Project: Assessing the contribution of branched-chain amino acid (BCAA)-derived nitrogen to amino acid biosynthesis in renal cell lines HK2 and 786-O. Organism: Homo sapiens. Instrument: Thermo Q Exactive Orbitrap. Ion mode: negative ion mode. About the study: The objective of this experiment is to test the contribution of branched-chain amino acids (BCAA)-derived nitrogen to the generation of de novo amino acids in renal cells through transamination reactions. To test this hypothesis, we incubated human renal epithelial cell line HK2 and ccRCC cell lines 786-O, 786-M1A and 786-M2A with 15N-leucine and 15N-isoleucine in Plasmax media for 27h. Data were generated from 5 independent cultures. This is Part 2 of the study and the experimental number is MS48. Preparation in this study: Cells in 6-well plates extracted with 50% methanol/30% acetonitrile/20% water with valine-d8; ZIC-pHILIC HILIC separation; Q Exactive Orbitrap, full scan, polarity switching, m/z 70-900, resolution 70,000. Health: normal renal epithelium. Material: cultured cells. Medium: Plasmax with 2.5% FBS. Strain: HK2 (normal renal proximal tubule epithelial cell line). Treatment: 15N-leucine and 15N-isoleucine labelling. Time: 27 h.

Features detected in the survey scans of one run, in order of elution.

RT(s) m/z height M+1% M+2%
544 124.003 4.9e5 - -
544 84.009 4.1e5 - -
544 125.004 3.8e5 - -
544 124.022 2.8e5 - -
544 85.029 2.5e5 - -
544 521.031 1.7e5 - -
544 310.996 1.6e5 - -
544 123.990 1.1e5 - -
544 453.926 9.0e4 - -
544 604.988 6.0e4 - -
545 123.994 2.6e5 - -
545 96.009 2.4e5 - -
545 298.971 2.1e5 - -
545 247.981 8.7e4 - -
545 91.040 7.6e4 - -
545 197.975 6.1e4 - -
545 229.971 5.5e4 - -
547 113.024 4.2e5 - -
547 124.024 1.5e5 - -
547 159.066 1.3e5 - -
547 127.006 8.9e4 - -
547 94.993 8.7e4 - -
547 261.149 5.3e4 - -
548 89.024 6.5e5 - -
548 436.112 2.3e5 16 -
548 376.967 1.8e5 - -
548 416.960 7.3e4 - -
548 125.013 6.6e4 - -
548 320.091 6.4e4 - -
548 214.070 5.9e4 - -
550 259.985 5.7e4 - -
550 181.965 5.7e4 - -
552 269.963 1.4e5 - -
552 206.010 8.5e4 - -
552 123.967 6.0e4 - -
552 218.010 5.5e4 - -
553 101.024 3.6e5 - -
553 80.012 1.9e5 - -
553 277.047 1.1e5 - -
553 335.935 7.5e4 - -
